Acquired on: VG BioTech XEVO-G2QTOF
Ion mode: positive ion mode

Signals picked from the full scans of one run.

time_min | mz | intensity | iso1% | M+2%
5.64 | 575.283 | 8.2e2 | - | -
5.64 | 891.441 | 8.1e2 | - | -
5.64 | 233.190 | 8.2e2 | - | -
5.64 | 215.181 | 7.1e2 | - | -
5.64 | 255.210 | 6.6e2 | - | -
5.65 | 203.179 | 2.0e3 | - | -
5.65 | 633.327 | 1.1e3 | - | -
5.65 | 584.218 | 9.1e2 | - | -
5.65 | 313.092 | 7.1e2 | - | -
5.65 | 867.440 | 6.9e2 | - | -
5.65 | 221.190 | 7.3e2 | - | -
5.65 | 492.242 | 7.1e2 | - | -
5.65 | 285.219 | 6.6e2 | - | -
5.65 | 287.236 | 9.9e2 | - | -
5.65 | 305.247 | 9.8e2 | - | -
5.65 | 367.124 | 8.8e2 | - | -
5.65 | 721.344 | 7.8e2 | - | -
5.65 | 1014.497 | 6.8e2 | - | -
5.65 | 553.180 | 6.2e2 | 29 | -
5.65 | 501.320 | 1.3e3 | 45 | -
5.65 | 1031.508 | 9.4e2 | - | -
5.66 | 1013.494 | 1.0e3 | - | -
5.66 | 408.294 | 8.5e2 | - | -
5.66 | 303.229 | 8.0e2 | - | -
5.66 | 465.303 | 6.8e2 | - | -
5.66 | 269.227 | 1.1e3 | - | -
5.66 | 471.272 | 9.5e2 | 33 | -
5.66 | 417.245 | 8.0e2 | 27 | -
5.66 | 221.187 | 6.7e2 | - | -
5.66 | 1074.509 | 6.6e2 | - | -
5.66 | 549.266 | 6.1e2 | - | -
5.66 | 145.049 | 9.4e2 | - | -
5.66 | 867.432 | 8.7e2 | - | -
5.66 | 687.372 | 8.7e2 | 51 | -
5.66 | 229.184 | 8.4e2 | - | -
5.67 | 435.253 | 1.8e3 | - | -
5.67 | 571.189 | 1.5e3 | - | -
5.67 | 721.333 | 1.2e3 | - | -
5.67 | 655.265 | 1.1e3 | - | -
5.67 | 576.298 | 1.1e3 | - | -
5.67 | 426.313 | 8.3e2 | - | -
5.67 | 594.311 | 1.9e3 | 39 | -
5.67 | 469.252 | 8.2e2 | - | -
5.67 | 215.178 | 6.7e2 | - | -
5.67 | 285.222 | 5.8e2 | - | -
5.67 | 109.028 | 1.1e3 | - | -
5.67 | 647.379 | 7.0e2 | - | -
5.67 | 869.437 | 6.6e2 | - | -
5.67 | 893.447 | 6.6e2 | 31 | -
5.67 | 293.213 | 5.9e2 | - | -
5.67 | 526.274 | 8.5e2 | - | -
5.67 | 365.141 | 7.6e2 | - | -
5.67 | 417.237 | 7.0e2 | - | -
5.67 | 303.233 | 6.9e2 | - | -
5.67 | 625.241 | 5.9e2 | - | -
5.67 | 409.135 | 2.0e3 | - | -
5.67 | 373.114 | 7.4e2 | - | -
5.67 | 1055.504 | 7.5e2 | - | -
5.67 | 406.207 | 7.5e2 | - | -
5.68 | 524.254 | 1.1e3 | - | -
5.68 | 407.257 | 1.1e3 | 37 | -
5.68 | 1237.591 | 8.1e2 | 37 | -
5.68 | 229.180 | 7.3e2 | - | -
5.68 | 169.049 | 1.4e3 | - | -
5.68 | 287.238 | 1.0e3 | 24 | -
5.68 | 721.346 | 1.0e3 | - | -
5.68 | 576.303 | 7.8e2 | - | -
5.68 | 389.283 | 6.2e2 | - | -
5.68 | 408.298 | 1.6e3 | - | -
5.68 | 1032.518 | 6.6e2 | - | -
5.68 | 436.253 | 5.7e2 | - | -
5.68 | 439.287 | 8.1e2 | - | -
5.68 | 709.298 | 7.2e2 | - | -
5.69 | 553.178 | 7.6e2 | - | -
5.69 | 426.307 | 1.6e3 | - | -
5.69 | 444.319 | 1.6e3 | - | -
5.69 | 467.318 | 1.1e3 | 32 | -
5.69 | 1103.492 | 8.2e2 | - | -
5.69 | 1031.498 | 7.5e2 | - | -
5.69 | 549.274 | 6.5e2 | - | -
5.69 | 467.312 | 1.2e3 | - | -
5.69 | 541.264 | 9.5e2 | - | -
5.69 | 767.367 | 7.8e2 | - | -
5.69 | 535.230 | 9.5e2 | - | -
5.69 | 869.459 | 6.8e2 | - | -
5.70 | 367.124 | 6.1e2 | - | -
5.70 | 791.424 | 8.4e2 | - | -
5.70 | 431.223 | 5.7e2 | - | -
5.70 | 467.242 | 1.9e3 | - | -
5.70 | 647.381 | 1.6e3 | - | -
5.70 | 1104.497 | 5.7e2 | 43 | -
5.70 | 1236.578 | 1.4e3 | - | -
5.70 | 629.366 | 7.0e2 | 64 | -
5.70 | 311.238 | 6.9e2 | - | -
5.70 | 123.080 | 1.8e3 | 11 | -
5.70 | 433.234 | 1.0e3 | - | -
5.70 | 329.245 | 8.9e2 | - | -
5.70 | 625.248 | 7.9e2 | 49 | -
5.71 | 449.232 | 1.8e3 | 37 | -
5.71 | 991.549 | 1.3e3 | - | -
5.71 | 1271.662 | 7.7e2 | - | -
5.71 | 265.160 | 6.4e2 | - | -
5.71 | 532.319 | 5.7e2 | - | -
5.71 | 283.170 | 2.1e3 | 21 | -
5.71 | 1087.474 | 1.3e3 | - | -
5.71 | 827.441 | 1.1e3 | - | -
5.71 | 526.267 | 7.2e2 | - | -
5.71 | 653.344 | 7.0e2 | - | -
5.71 | 809.414 | 6.9e2 | - | -
5.71 | 339.109 | 6.3e2 | - | -
5.71 | 305.245 | 6.1e2 | - | -
5.71 | 170.089 | 1.8e3 | - | -
5.71 | 1252.617 | 1.0e3 | - | -
5.71 | 809.438 | 1.0e3 | - | -
5.71 | 433.246 | 9.4e2 | - | -
5.71 | 317.176 | 7.5e2 | 19 | -
5.71 | 439.282 | 8.8e2 | - | -
5.71 | 751.391 | 6.0e2 | - | -
5.71 | 653.321 | 1.1e3 | - | -
5.71 | 259.207 | 7.8e2 | - | -
5.71 | 532.333 | 6.2e2 | 35 | -
5.71 | 1087.497 | 1.7e3 | 55 | -
5.71 | 973.527 | 1.1e3 | 37 | -
5.71 | 549.326 | 9.9e2 | - | -
5.71 | 691.372 | 7.7e2 | - | -
5.71 | 468.245 | 6.9e2 | - | -
5.72 | 1008.533 | 1.4e3 | - | -
5.72 | 1252.639 | 1.3e3 | 83 | -
5.72 | 171.102 | 1.2e3 | - | -
5.72 | 520.291 | 1.1e3 | - | -
5.72 | 433.237 | 9.7e2 | 38 | -
5.72 | 1235.598 | 9.5e2 | - | -
5.72 | 1251.662 | 8.8e2 | - | -
5.72 | 635.322 | 8.7e2 | 30 | 27
5.72 | 653.333 | 1.8e3 | 54 | -
5.72 | 251.180 | 1.5e3 | 21 | -
5.72 | 1251.615 | 1.4e3 | - | -
5.72 | 1253.638 | 1.1e3 | - | -
5.72 | 237.165 | 1.1e3 | - | -
5.72 | 1497.752 | 1.1e3 | 65 | 34
5.72 | 281.157 | 7.9e2 | - | -
5.72 | 281.228 | 7.1e2 | - | -
5.72 | 256.214 | 6.6e2 | - | -
5.72 | 731.362 | 6.6e2 | 38 | -
5.72 | 387.268 | 6.0e2 | - | -
5.72 | 253.196 | 1.8e3 | - | -
5.72 | 654.326 | 8.0e2 | - | -
5.72 | 1089.506 | 6.5e2 | - | -
5.72 | 431.225 | 6.3e2 | - | -
5.72 | 826.418 | 5.8e2 | - | -
5.74 | 805.341 | 2.0e3 | 27 | 16
5.74 | 1351.613 | 1.5e3 | 65 | 43
5.74 | 303.232 | 1.3e3 | - | -
5.74 | 653.351 | 7.1e2 | - | -
5.74 | 285.220 | 6.5e2 | - | -
5.74 | 519.333 | 1.2e3 | - | -
5.74 | 290.088 | 8.2e2 | - | -
5.74 | 1333.594 | 7.2e2 | - | -
5.74 | 826.429 | 6.4e2 | - | -
5.75 | 551.286 | 1.6e3 | 30 | -
5.75 | 273.223 | 1.5e3 | - | -
5.75 | 812.441 | 1.3e3 | - | -
5.75 | 187.097 | 1.0e3 | - | -
5.75 | 207.065 | 6.1e2 | - | -
5.75 | 525.276 | 8.8e2 | - | -
5.75 | 567.221 | 8.3e2 | - | -
5.75 | 806.344 | 8.2e2 | - | -
5.75 | 525.268 | 8.3e2 | - | -
5.75 | 269.230 | 6.5e2 | - | -
5.76 | 672.360 | 6.9e2 | - | -
5.76 | 483.315 | 5.9e2 | - | -
5.76 | 806.357 | 5.7e2 | - | -
5.76 | 281.154 | 7.0e2 | - | -
5.76 | 503.266 | 5.8e2 | - | -
5.76 | 231.050 | 1.3e3 | - | -
5.77 | 231.053 | 9.0e2 | - | -
5.77 | 590.282 | 1.8e3 | - | -
5.77 | 229.180 | 7.4e2 | - | -
5.77 | 463.270 | 9.2e2 | - | -
5.77 | 111.020 | 7.8e2 | - | -
5.77 | 1000.547 | 6.8e2 | - | -
5.77 | 302.220 | 8.0e2 | - | -
5.78 | 591.283 | 9.2e2 | - | -
5.78 | 175.148 | 1.1e3 | - | -
5.78 | 460.313 | 6.4e2 | - | -
5.78 | 187.099 | 6.3e2 | - | -
5.78 | 487.257 | 6.7e2 | - | -
5.78 | 201.164 | 9.9e2 | - | -
5.79 | 459.311 | 2.1e3 | - | -
5.79 | 433.241 | 1.1e3 | - | -
5.79 | 147.117 | 8.1e2 | - | -
5.79 | 143.107 | 7.1e2 | - | -
5.79 | 1087.497 | 5.9e2 | - | -
5.79 | 217.196 | 1.8e3 | 19 | -
5.79 | 533.224 | 7.7e2 | - | -
5.79 | 133.101 | 6.0e2 | - | -
5.79 | 425.304 | 1.4e3 | - | -
5.79 | 235.206 | 1.4e3 | - | -
5.79 | 287.238 | 1.9e3 | - | -
5.79 | 273.221 | 1.3e3 | - | -
5.79 | 253.194 | 9.2e2 | - | -
5.79 | 440.285 | 7.8e2 | - | -
5.79 | 149.132 | 6.9e2 | - | -
5.80 | 551.230 | 9.1e2 | 27 | -
5.80 | 705.352 | 1.1e3 | - | -
5.80 | 275.201 | 5.8e2 | - | -
5.80 | 171.101 | 1.3e3 | - | -
5.80 | 1352.624 | 1.3e3 | 34 | -
5.80 | 488.276 | 6.5e2 | - | -
5.80 | 1087.509 | 6.3e2 | 82 | -
5.80 | 177.055 | 1.8e3 | - | -
5.80 | 1071.487 | 1.5e3 | - | -
5.80 | 365.143 | 7.6e2 | - | -
5.80 | 705.330 | 5.9e2 | - | -
5.80 | 1333.604 | 1.3e3 | 89 | 33
5.80 | 269.227 | 1.3e3 | - | -
5.80 | 305.249 | 1.3e3 | - | -
5.80 | 1351.615 | 1.9e3 | - | -
5.80 | 765.370 | 1.3e3 | - | -
5.80 | 249.189 | 6.3e2 | - | -
5.81 | 999.451 | 8.3e2 | - | -
5.81 | 339.107 | 7.4e2 | - | -
5.81 | 1151.478 | 1.5e3 | - | -
5.81 | 434.242 | 1.1e3 | - | -
5.81 | 431.223 | 6.3e2 | - | -
5.81 | 1134.460 | 1.2e3 | - | -
5.81 | 766.372 | 6.6e2 | - | -
5.81 | 705.357 | 1.1e3 | - | -
5.81 | 416.234 | 7.6e2 | - | -
5.82 | 365.139 | 8.0e2 | - | -
5.82 | 1153.435 | 7.1e2 | - | -
5.82 | 1019.464 | 6.6e2 | - | -
5.82 | 1074.502 | 5.7e2 | - | -
5.82 | 1097.420 | 1.2e3 | - | -
5.82 | 705.346 | 9.4e2 | - | -
5.82 | 305.252 | 7.0e2 | - | -
5.82 | 471.266 | 6.6e2 | - | -
5.82 | 937.508 | 5.8e2 | - | -
5.82 | 551.218 | 1.2e3 | 21 | -
5.82 | 585.243 | 6.0e2 | - | -
5.82 | 269.226 | 8.8e2 | - | -
5.82 | 1116.429 | 8.3e2 | - | -
5.82 | 1154.466 | 6.8e2 | - | -
5.82 | 301.182 | 1.1e3 | - | -
5.82 | 365.143 | 8.9e2 | - | -
5.82 | 305.247 | 7.1e2 | - | -
5.83 | 513.195 | 1.7e3 | 39 | -
5.83 | 1116.445 | 8.8e2 | - | -
5.83 | 1017.465 | 1.8e3 | 77 | -
5.83 | 999.456 | 1.0e3 | - | -
5.83 | 1098.420 | 8.1e2 | - | -
5.83 | 1056.504 | 6.4e2 | - | -
5.83 | 297.182 | 5.8e2 | - | -
5.83 | 707.374 | 1.0e3 | - | -
5.83 | 1352.607 | 9.5e2 | - | -
5.83 | 1037.473 | 7.7e2 | - | -
5.83 | 339.108 | 7.4e2 | - | -
5.83 | 767.382 | 8.4e2 | - | -
5.83 | 707.348 | 7.8e2 | - | -
5.83 | 1173.438 | 5.9e2 | - | -
5.84 | 1135.451 | 1.2e3 | 37 | -
5.84 | 265.160 | 9.7e2 | 21 | -
5.84 | 623.194 | 6.4e2 | - | -
5.84 | 303.231 | 6.0e2 | - | -
5.84 | 1115.439 | 1.3e3 | - | -
5.84 | 1092.512 | 9.5e2 | - | -
5.84 | 488.270 | 1.5e3 | - | -
5.84 | 1153.465 | 1.4e3 | - | -
5.84 | 1000.457 | 6.6e2 | 37 | -
5.84 | 1097.399 | 6.4e2 | 54 | -
5.84 | 488.274 | 1.6e3 | - | -
5.84 | 171.092 | 1.1e3 | - | -
5.84 | 1073.503 | 1.8e3 | - | -
5.84 | 735.305 | 1.2e3 | - | -
5.84 | 126.099 | 6.7e2 | - | -
5.84 | 973.531 | 8.7e2 | - | -
5.84 | 707.362 | 8.3e2 | 18 | -
5.85 | 1097.423 | 9.9e2 | - | -
5.85 | 1169.965 | 7.2e2 | - | -
5.85 | 405.275 | 6.7e2 | - | -
5.85 | 124.084 | 6.2e2 | - | -
5.85 | 1153.431 | 6.8e2 | - | -
5.85 | 301.180 | 1.4e3 | - | -
5.85 | 151.074 | 6.9e2 | - | -
5.85 | 735.307 | 1.3e3 | - | -
5.86 | 570.231 | 1.4e3 | - | -
5.86 | 1037.484 | 9.4e2 | - | -
5.86 | 937.512 | 6.4e2 | 75 | -
5.86 | 151.075 | 6.7e2 | - | -
5.86 | 488.286 | 8.1e2 | - | -
5.86 | 1097.403 | 7.5e2 | - | -
5.86 | 1055.484 | 1.3e3 | - | -
5.86 | 955.524 | 6.9e2 | - | -
5.86 | 1055.497 | 1.5e3 | 32 | -
5.86 | 1017.477 | 1.2e3 | - | -
5.87 | 513.189 | 8.9e2 | - | -
5.87 | 434.238 | 1.0e3 | - | -
5.87 | 442.306 | 1.0e3 | - | -
5.87 | 1135.455 | 9.2e2 | - | -
5.87 | 1092.515 | 8.2e2 | 37 | -
5.87 | 1351.598 | 8.3e2 | 46 | -
5.88 | 382.141 | 7.8e2 | - | -
5.88 | 1351.615 | 7.1e2 | - | -
5.88 | 551.225 | 7.0e2 | - | -
5.88 | 1153.453 | 1.2e3 | - | -
5.88 | 425.304 | 8.7e2 | - | -
5.88 | 107.086 | 6.6e2 | - | -
5.88 | 1091.499 | 1.6e3 | - | -
5.88 | 1173.468 | 8.9e2 | - | -
5.89 | 1091.530 | 1.3e3 | - | -
5.89 | 1036.467 | 1.0e3 | - | -
5.89 | 452.251 | 1.0e3 | - | -
5.89 | 424.294 | 5.7e2 | - | -
5.89 | 570.225 | 8.1e2 | - | -
5.89 | 1352.609 | 5.7e2 | - | -
5.89 | 449.232 | 2.1e3 | - | -
5.90 | 623.192 | 6.4e2 | - | -
5.90 | 973.524 | 6.2e2 | - | -
5.90 | 1073.526 | 8.9e2 | - | -
5.90 | 1173.482 | 8.7e2 | - | -
5.90 | 442.303 | 7.3e2 | - | -
5.90 | 471.266 | 7.1e2 | - | -
5.90 | 450.236 | 6.1e2 | - | -
5.91 | 535.296 | 8.8e2 | - | -
5.91 | 602.261 | 7.4e2 | - | -
5.91 | 1091.513 | 2.0e3 | - | -
5.91 | 1153.461 | 7.0e2 | - | -
5.91 | 525.268 | 8.1e2 | - | -
5.91 | 570.237 | 6.7e2 | - | -
5.92 | 1092.513 | 5.8e2 | - | -
5.92 | 1152.468 | 9.1e2 | - | -
5.92 | 217.197 | 7.3e2 | 25 | -
5.92 | 309.188 | 6.0e2 | - | -
5.92 | 1172.455 | 8.6e2 | - | -
5.93 | 535.294 | 8.9e2 | - | -
5.93 | 471.268 | 7.1e2 | - | -
5.93 | 470.270 | 6.8e2 | - | -
5.93 | 1072.480 | 6.9e2 | - | -
5.93 | 733.377 | 7.3e2 | - | -
5.94 | 453.263 | 6.4e2 | - | -
5.95 | 381.133 | 8.4e2 | - | -
5.95 | 301.217 | 1.1e3 | - | -
5.96 | 415.220 | 5.7e2 | - | -
5.96 | 177.055 | 1.8e3 | - | -
5.96 | 203.179 | 9.8e2 | - | -
5.96 | 435.255 | 6.0e2 | - | -
5.96 | 733.385 | 5.9e2 | - | -
5.96 | 339.112 | 6.2e2 | - | -
5.97 | 574.283 | 6.6e2 | - | -
5.97 | 423.253 | 7.4e2 | 26 | -
5.97 | 405.278 | 9.0e2 | 42 | -
5.97 | 453.261 | 8.3e2 | - | -
5.97 | 339.107 | 6.4e2 | - | -
5.97 | 287.238 | 5.8e2 | - | -
5.98 | 283.171 | 6.5e2 | - | -
5.98 | 231.050 | 7.0e2 | - | -
5.98 | 217.195 | 1.3e3 | 16 | -
5.98 | 127.039 | 5.7e2 | - | -
5.99 | 471.278 | 6.0e2 | - | -
5.99 | 439.279 | 7.4e2 | - | -
5.99 | 424.296 | 5.7e2 | - | -
6.00 | 287.235 | 6.9e2 | - | -
6.00 | 405.282 | 6.3e2 | - | -
6.00 | 459.314 | 9.7e2 | - | -
6.00 | 439.285 | 8.7e2 | - | -
6.00 | 425.305 | 8.7e2 | - | -
6.00 | 170.085 | 5.9e2 | - | -
6.01 | 442.303 | 1.1e3 | - | -
6.01 | 707.376 | 5.8e2 | - | -
6.01 | 459.305 | 5.9e2 | - | -
6.01 | 407.290 | 5.8e2 | - | -
6.01 | 709.377 | 1.9e3 | 41 | 11
6.01 | 488.273 | 9.9e2 | - | -
6.02 | 467.244 | 9.7e2 | - | -
6.02 | 707.362 | 6.8e2 | - | -
6.02 | 1007.519 | 1.8e3 | - | -
6.02 | 469.256 | 7.8e2 | - | -
6.02 | 407.296 | 7.2e2 | - | -
6.02 | 283.169 | 6.7e2 | - | -
6.03 | 281.154 | 2.1e3 | - | -
6.03 | 123.080 | 1.2e3 | - | -
6.03 | 170.089 | 1.1e3 | - | -
6.03 | 587.230 | 9.2e2 | - | -
6.03 | 605.244 | 8.2e2 | - | -
6.03 | 301.179 | 8.0e2 | - | -
6.03 | 546.301 | 7.1e2 | - | -
6.03 | 467.253 | 6.3e2 | - | -
6.04 | 551.284 | 9.8e2 | - | -
6.04 | 467.237 | 8.3e2 | - | -
6.04 | 533.280 | 6.7e2 | - | -
6.04 | 449.232 | 1.5e3 | 40 | -
6.04 | 467.244 | 1.4e3 | - | -
6.04 | 550.333 | 5.8e2 | - | -
6.04 | 300.168 | 5.7e2 | - | -
6.04 | 287.237 | 1.2e3 | - | -
6.04 | 520.291 | 1.5e3 | 37 | -
6.04 | 425.307 | 7.3e2 | - | -
6.04 | 317.172 | 6.9e2 | - | -
6.04 | 501.321 | 5.7e2 | 28 | -
6.04 | 303.232 | 1.1e3 | - | -
